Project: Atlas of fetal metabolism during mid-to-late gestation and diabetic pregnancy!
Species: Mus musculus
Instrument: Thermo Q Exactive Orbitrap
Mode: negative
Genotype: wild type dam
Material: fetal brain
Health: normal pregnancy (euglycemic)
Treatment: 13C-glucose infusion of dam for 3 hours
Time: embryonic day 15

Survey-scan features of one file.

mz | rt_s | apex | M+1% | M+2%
184.986 | 744 | 3.1e4 | - | -
185.025 | 744 | 2.8e4 | - | -
441.969 | 744 | 2.0e4 | - | -
463.978 | 744 | 1.9e4 | - | -
100.039 | 744 | 1.8e4 | - | -
190.989 | 744 | 1.8e4 | - | -
191.046 | 744 | 1.6e4 | - | -
104.999 | 744 | 1.5e4 | - | -
320.120 | 747 | 2.0e5 | 21 | -
320.130 | 747 | 1.8e5 | - | -
182.898 | 747 | 1.2e5 | - | -
195.032 | 747 | 1.1e5 | 23 | -
423.038 | 747 | 7.3e4 | - | -
301.993 | 747 | 6.5e4 | - | -
488.136 | 747 | 6.4e4 | 39 | -
707.077 | 747 | 6.3e4 | - | -
319.986 | 747 | 5.0e4 | - | -
504.113 | 747 | 4.7e4 | - | -
184.892 | 747 | 3.9e4 | - | -
723.044 | 747 | 3.6e4 | - | -
687.071 | 747 | 2.6e4 | - | -
94.955 | 747 | 2.6e4 | - | -
86.023 | 747 | 2.5e4 | - | -
354.022 | 747 | 2.4e4 | - | -
579.989 | 747 | 2.0e4 | - | -
89.041 | 747 | 1.8e4 | - | -
73.679 | 747 | 1.6e4 | - | -
324.075 | 750 | 1.9e5 | - | -
137.531 | 750 | 1.5e5 | - | -
172.060 | 750 | 1.5e5 | - | -
80.016 | 750 | 1.3e5 | - | -
358.018 | 750 | 1.2e5 | 15 | -
196.060 | 750 | 1.1e5 | - | -
284.040 | 750 | 1.0e5 | - | -
984.181 | 750 | 9.8e4 | - | -
182.992 | 750 | 9.7e4 | - | -
182.955 | 750 | 9.7e4 | - | -
531.149 | 750 | 9.4e4 | 23 | -
679.082 | 750 | 9.1e4 | 33 | -
182.938 | 750 | 9.0e4 | - | -
325.078 | 750 | 8.8e4 | - | -
173.008 | 750 | 8.5e4 | 15 | -
150.521 | 750 | 7.0e4 | - | -
490.124 | 750 | 6.9e4 | - | -
380.028 | 750 | 6.9e4 | - | -
71.238 | 750 | 6.2e4 | - | -
665.091 | 750 | 6.0e4 | - | -
398.038 | 750 | 5.3e4 | - | -
761.090 | 750 | 4.5e4 | - | -
346.057 | 750 | 4.4e4 | - | -
306.064 | 750 | 4.3e4 | - | -
326.082 | 750 | 4.2e4 | - | -
73.680 | 750 | 3.9e4 | - | -
501.016 | 750 | 3.5e4 | - | -
852.217 | 750 | 3.4e4 | - | -
362.030 | 750 | 3.1e4 | - | -
129.028 | 750 | 3.0e4 | - | -
184.952 | 750 | 2.9e4 | - | -
213.063 | 750 | 2.9e4 | - | -
160.024 | 750 | 2.6e4 | - | -
75.513 | 750 | 2.4e4 | - | -
478.005 | 750 | 2.2e4 | - | -
307.067 | 750 | 2.1e4 | - | -
126.055 | 750 | 2.1e4 | - | -
172.024 | 750 | 2.1e4 | - | -
129.516 | 750 | 1.8e4 | - | -
126.030 | 750 | 1.8e4 | - | -
156.102 | 750 | 1.6e4 | - | -
128.070 | 750 | 1.6e4 | - | -
127.014 | 750 | 1.6e4 | - | -
182.942 | 750 | 1.5e4 | - | -
226.953 | 750 | 1.5e4 | - | -
360.042 | 750 | 1.4e4 | - | -
685.096 | 753 | 1.9e5 | 27 | -
502.012 | 753 | 1.5e5 | - | -
320.139 | 753 | 8.9e4 | - | -
182.956 | 753 | 7.9e4 | - | -
701.063 | 753 | 6.5e4 | 34 | -
358.008 | 753 | 5.7e4 | - | -
320.025 | 753 | 5.6e4 | - | -
184.933 | 753 | 3.8e4 | - | -
302.105 | 753 | 3.6e4 | - | -
107.521 | 753 | 3.1e4 | - | -
320.916 | 753 | 3.1e4 | - | -
184.895 | 753 | 3.0e4 | - | -
365.014 | 753 | 2.5e4 | - | -
184.952 | 753 | 2.5e4 | - | -
244.166 | 753 | 2.4e4 | - | -
729.056 | 753 | 2.4e4 | - | -
874.199 | 753 | 2.2e4 | - | -
302.074 | 753 | 2.2e4 | - | -
783.068 | 753 | 2.1e4 | - | -
441.996 | 753 | 1.5e4 | - | -
107.049 | 753 | 1.4e4 | - | -
182.935 | 757 | 1.1e5 | - | -
440.007 | 757 | 6.2e4 | 21 | -
306.166 | 757 | 5.0e4 | - | -
380.000 | 757 | 4.4e4 | - | -
461.988 | 757 | 3.2e4 | 42 | -
223.087 | 757 | 3.2e4 | - | -
446.017 | 757 | 3.0e4 | - | -
535.995 | 757 | 2.3e4 | - | -
575.113 | 757 | 2.2e4 | - | -
249.149 | 757 | 1.9e4 | - | -
708.080 | 757 | 1.6e4 | - | -
183.029 | 760 | 1.0e5 | - | -
386.007 | 760 | 5.9e4 | - | -
364.013 | 760 | 3.8e4 | - | -
523.994 | 760 | 2.7e4 | - | -
557.976 | 760 | 2.0e4 | - | -
272.883 | 764 | 2.3e5 | - | -
285.037 | 764 | 2.4e4 | - | -
274.880 | 764 | 2.3e4 | - | -
309.052 | 764 | 1.5e4 | - | -
197.957 | 764 | 1.5e4 | - | -
195.905 | 767 | 2.2e5 | 8 | -
192.910 | 767 | 7.2e4 | - | -
196.902 | 767 | 5.5e4 | - | -
273.883 | 767 | 4.9e4 | - | -
494.173 | 767 | 4.6e4 | - | -
516.156 | 767 | 4.3e4 | - | -
290.893 | 767 | 3.5e4 | - | -
336.898 | 767 | 3.2e4 | - | -
350.860 | 767 | 2.6e4 | - | -
538.138 | 767 | 2.3e4 | - | -
233.102 | 767 | 1.9e4 | - | -
115.919 | 767 | 1.7e4 | - | -
319.063 | 770 | 1.6e5 | - | -
241.085 | 770 | 1.6e4 | - | -
194.945 | 770 | 1.5e4 | - | -
94.992 | 774 | 1.8e5 | - | -
341.191 | 774 | 5.9e4 | - | -
173.128 | 774 | 3.8e4 | - | -
112.936 | 774 | 2.7e4 | - | -
182.980 | 774 | 2.4e4 | - | -
195.050 | 774 | 2.0e4 | - | -
156.065 | 774 | 1.8e4 | - | -
138.986 | 774 | 1.5e4 | - | -
154.061 | 777 | 5.8e4 | - | -
315.044 | 777 | 4.6e4 | - | -
381.202 | 777 | 2.1e4 | - | -
114.957 | 777 | 1.9e4 | - | -
175.024 | 777 | 1.7e4 | - | -
373.065 | 777 | 1.6e4 | - | -
155.946 | 777 | 1.6e4 | - | -
347.215 | 780 | 2.2e5 | 12 | -
154.946 | 780 | 1.9e5 | - | -
173.956 | 780 | 1.4e5 | 14 | -
235.078 | 780 | 1.4e5 | - | -
293.063 | 780 | 1.1e5 | - | -
279.068 | 780 | 1.0e5 | 9 | -
271.081 | 780 | 1.0e5 | - | -
391.179 | 780 | 9.0e4 | - | -
178.059 | 780 | 8.7e4 | - | -
384.191 | 780 | 8.7e4 | 14 | -
257.086 | 780 | 8.4e4 | - | -
174.101 | 780 | 8.0e4 | - | -
213.083 | 780 | 7.2e4 | - | -
521.326 | 780 | 7.1e4 | 24 | -
229.061 | 780 | 6.6e4 | - | -
253.076 | 780 | 6.0e4 | - | -
211.059 | 780 | 4.8e4 | - | -
295.033 | 780 | 4.5e4 | - | -
156.077 | 780 | 4.1e4 | - | -
445.192 | 780 | 3.5e4 | - | -
362.147 | 780 | 3.5e4 | - | -
475.162 | 780 | 3.2e4 | - | -
543.310 | 780 | 3.1e4 | - | -
251.094 | 780 | 2.7e4 | - | -
391.166 | 780 | 2.7e4 | - | -
485.025 | 780 | 2.7e4 | - | -
467.174 | 780 | 2.6e4 | - | -
94.955 | 780 | 2.4e4 | - | -
407.048 | 780 | 2.3e4 | - | -
565.292 | 780 | 2.1e4 | - | -
489.157 | 780 | 1.7e4 | - | -
329.071 | 780 | 1.7e4 | - | -
273.060 | 780 | 1.6e4 | - | -
407.142 | 780 | 1.5e4 | - | -
385.161 | 780 | 1.4e4 | - | -
232.924 | 784 | 1.6e5 | - | -
174.954 | 784 | 9.3e4 | - | -
301.050 | 784 | 8.1e4 | - | -
173.163 | 784 | 4.2e4 | - | -
182.996 | 784 | 3.1e4 | - | -
319.048 | 784 | 3.0e4 | - | -
295.042 | 784 | 2.5e4 | - | -
335.025 | 784 | 2.3e4 | - | -
293.175 | 784 | 2.0e4 | - | -
251.052 | 784 | 2.0e4 | - | -
258.081 | 784 | 1.8e4 | - | -
317.024 | 784 | 1.7e4 | - | -
385.172 | 784 | 1.6e4 | - | -
173.042 | 787 | 4.2e4 | - | -
343.063 | 787 | 3.6e4 | - | -
337.027 | 787 | 1.6e4 | - | -
385.032 | 787 | 1.5e4 | - | -
172.896 | 787 | 1.4e4 | - | -
317.873 | 790 | 2.0e4 | - | -
170.100 | 790 | 2.0e4 | - | -
